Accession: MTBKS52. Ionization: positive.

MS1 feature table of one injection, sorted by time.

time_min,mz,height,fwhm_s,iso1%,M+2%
15.36,688.649,2.6e1,3,-,-
15.36,313.899,2.0e1,8,-,-
15.36,671.618,2.0e1,6,-,-
15.36,102.086,1.5e1,7,-,-
15.37,632.596,5.8e1,7,-,-
15.37,498.489,5.7e1,10,-,-
15.37,649.631,4.8e1,15,-,-
15.37,558.490,3.9e1,8,-,-
15.37,549.516,3.9e1,7,-,-
15.37,383.269,3.5e1,3,-,-
15.37,652.650,3.4e1,3,-,-
15.37,680.682,2.4e1,5,-,-
15.37,714.677,2.3e1,5,-,-
15.37,682.596,2.0e1,4,-,-
15.37,754.715,1.5e1,10,-,-
15.38,586.517,4.6e1,4,-,-
15.38,635.617,4.0e1,8,-,-
15.38,561.504,3.0e1,3,-,-
15.38,728.682,2.0e1,5,-,-
15.38,472.481,1.7e1,3,-,-
15.38,143.066,1.4e1,6,-,-
15.39,577.544,4.5e1,10,-,-
15.39,625.637,3.3e1,5,-,-
15.39,555.560,3.3e1,13,-,-
15.39,645.602,2.7e1,3,-,-
15.39,500.504,2.4e1,6,-,-
15.39,668.584,2.1e1,2,-,-
15.39,543.181,1.8e1,6,-,-
15.40,588.539,7.0e1,6,-,-
15.40,638.637,5.3e1,12,-,-
15.40,664.641,5.3e1,6,-,-
15.40,658.604,4.3e1,7,-,-
15.40,575.529,4.2e1,9,-,-
15.40,702.669,3.5e1,13,-,-
15.40,521.490,2.3e1,4,-,-
15.40,226.943,2.2e1,4,-,-
15.40,453.783,1.9e1,3,-,-
15.41,540.531,7.5e1,9,-,-
15.41,620.599,6.9e1,28,-,-
15.41,636.632,6.3e1,10,-,-
15.41,616.563,5.7e1,11,-,-
15.41,567.558,4.3e1,7,-,-
15.41,519.458,2.6e1,4,-,-
15.41,454.450,1.8e1,4,-,-
15.41,469.452,1.7e1,4,-,-
15.41,102.503,1.1e1,5,-,-
15.42,574.524,6.8e1,5,-,-
15.42,313.261,5.8e1,9,-,-
15.42,541.547,4.3e1,5,-,-
15.42,619.586,3.9e1,10,-,-
15.42,506.250,3.9e1,7,-,-
15.42,509.485,3.1e1,5,-,-
15.42,146.982,2.8e1,3,-,-
15.42,673.639,2.4e1,7,-,-
15.42,540.418,1.5e1,4,-,-
15.42,113.514,1.4e1,14,-,-
15.42,544.479,3.6e1,18,-,-
15.42,611.626,2.5e1,3,-,-
15.42,507.454,2.4e1,4,-,-
15.42,513.519,2.0e1,5,-,-
15.42,685.625,1.6e1,5,-,-
15.42,113.964,1.3e1,5,-,-
15.43,604.572,7.1e1,4,-,-
15.43,496.473,6.4e1,11,-,-
15.43,609.596,4.1e1,3,-,-
15.43,615.541,3.0e1,7,-,-
15.43,539.172,2.5e1,6,-,-
15.43,677.656,2.5e1,4,-,-
15.43,369.292,2.2e1,6,-,-
15.43,136.021,2.0e1,9,-,-
15.43,670.596,2.0e1,3,-,-
15.44,539.524,5.6e1,6,-,-
15.44,662.642,5.0e1,6,65,-
15.44,591.548,4.8e1,6,-,-
15.44,644.602,4.6e1,12,-,-
15.44,547.495,3.3e1,19,-,-
15.44,504.447,3.2e1,3,-,-
15.44,338.336,1.8e1,4,-,-
15.44,505.441,1.4e1,3,-,-
15.44,485.311,1.3e1,4,-,-
15.45,512.503,6.1e1,13,-,-
15.45,525.511,5.3e1,25,-,-
15.45,551.520,5.1e1,5,-,-
15.45,537.513,5.1e1,8,-,-
15.45,607.588,5.1e1,8,-,-
15.45,658.615,3.8e1,3,-,-
15.45,146.979,3.4e1,12,-,-
15.45,454.426,2.5e1,3,-,-
15.46,510.495,7.0e1,5,-,-
15.46,567.552,4.2e1,2,-,-
15.46,497.484,3.2e1,5,-,-
15.46,573.503,2.6e1,9,-,-
15.46,645.586,2.6e1,4,-,-
15.46,103.955,2.2e1,8,-,-
15.46,682.608,2.1e1,5,-,-
15.46,456.437,2.0e1,5,-,-
15.46,744.714,1.5e1,6,-,-
15.46,249.907,1.3e1,5,-,-
15.47,512.513,6.1e1,7,-,-
15.47,186.975,5.5e1,12,-,-
15.47,630.586,5.5e1,16,-,-
15.47,581.573,5.1e1,4,-,-
15.47,494.456,4.8e1,4,50,-
15.47,593.565,4.3e1,7,-,-
15.47,541.195,3.4e1,3,-,-
15.47,661.623,3.3e1,5,-,-
15.47,245.874,2.1e1,8,-,-
15.47,186.150,1.5e1,3,-,-
15.47,520.478,6.2e1,4,-,-
15.47,383.267,6.0e1,5,-,-
15.47,496.479,5.7e1,6,-,-
15.47,647.615,3.7e1,27,-,-
15.47,100.956,2.5e1,11,-,-
15.48,508.478,7.0e1,3,-,-
15.48,506.461,5.3e1,15,-,-
15.48,672.630,5.0e1,8,-,-
15.48,243.882,4.5e1,4,-,-
15.48,110.018,2.5e1,10,-,-
15.48,714.662,2.4e1,4,-,-
15.48,683.614,1.9e1,7,-,-
15.48,479.413,1.4e1,7,-,-
15.48,355.274,1.2e1,5,-,-
15.49,624.618,6.6e1,3,-,-
15.49,553.540,5.6e1,5,-,-
15.49,621.598,4.3e1,10,-,-
15.49,518.457,3.8e1,5,-,-
15.49,101.008,3.3e1,16,-,-
15.49,493.458,2.5e1,5,-,-
15.49,499.488,2.1e1,3,-,-
15.49,705.691,1.5e1,4,-,-
15.50,144.980,7.0e1,19,-,-
15.50,494.459,5.4e1,31,-,-
15.50,565.536,5.4e1,13,-,-
15.50,532.480,4.5e1,4,-,-
15.50,603.555,3.9e1,5,-,-
15.50,649.624,3.6e1,11,-,-
15.50,527.521,3.5e1,9,-,-
15.50,158.962,2.2e1,7,-,-
15.50,464.414,1.8e1,10,-,-
15.50,715.687,1.6e1,2,-,-
15.51,558.492,4.4e1,25,-,-
15.51,677.653,2.9e1,5,-,-
15.51,143.066,2.0e1,7,-,-
15.52,700.663,2.7e1,6,-,-
15.52,539.184,1.5e1,8,-,-
15.52,530.233,1.2e1,2,-,-
15.53,636.637,6.9e1,4,-,-
15.53,551.527,5.9e1,15,-,-
15.53,586.529,4.8e1,12,-,-
15.53,595.588,4.8e1,7,-,-
15.53,541.546,3.3e1,4,-,-
15.53,157.081,2.8e1,8,-,-
15.53,507.461,2.4e1,5,-,-
15.53,183.955,1.8e1,7,-,-
15.53,167.987,1.5e1,5,-,-
15.53,469.441,1.2e1,5,-,-
15.53,553.545,5.6e1,5,-,-
15.53,631.579,3.8e1,8,-,-
15.53,686.651,3.5e1,6,-,-
15.53,165.991,3.4e1,9,-,-
15.53,492.445,3.4e1,13,-,-
15.53,597.601,2.9e1,5,-,-
15.53,457.319,2.9e1,3,-,-
15.53,691.663,2.4e1,4,-,-
15.53,471.335,2.1e1,5,-,-
15.53,117.960,1.7e1,5,-,-
15.53,314.264,1.1e1,4,-,-
15.54,508.482,6.8e1,3,-,-
15.54,644.590,4.6e1,4,-,-
15.54,645.604,3.9e1,6,-,-
15.54,549.509,3.7e1,3,-,-
15.54,718.710,3.2e1,8,-,-
15.54,545.478,2.3e1,7,-,-
15.54,516.446,1.8e1,5,-,-
15.55,676.653,4.5e1,6,-,-
15.55,605.572,4.4e1,10,-,-
15.55,716.690,2.8e1,4,-,-
15.55,559.503,2.1e1,4,-,-
15.56,662.648,6.9e1,9,-,-
15.56,140.994,6.7e1,4,-,-
15.56,567.552,6.1e1,4,-,-
15.56,541.195,2.4e1,6,-,-
15.56,701.651,2.1e1,4,-,-
15.56,481.446,1.7e1,9,-,-
15.57,664.653,6.8e1,21,-,-
15.57,638.637,5.9e1,4,-,-
15.57,523.490,4.3e1,11,-,-
15.57,514.516,3.4e1,4,-,-
15.57,637.630,3.2e1,4,-,-
15.58,596.597,6.7e1,6,-,-
15.58,512.511,5.9e1,6,-,-
15.58,569.575,3.6e1,10,-,-
15.58,535.486,3.4e1,5,-,-
15.58,157.078,3.2e1,6,-,-
15.58,631.589,3.1e1,8,-,-
15.58,472.484,2.1e1,6,-,-
15.58,654.577,1.8e1,6,-,-
15.58,607.577,5.6e1,5,-,-
15.58,678.672,5.4e1,7,-,-
15.58,529.235,5.0e1,28,-,-
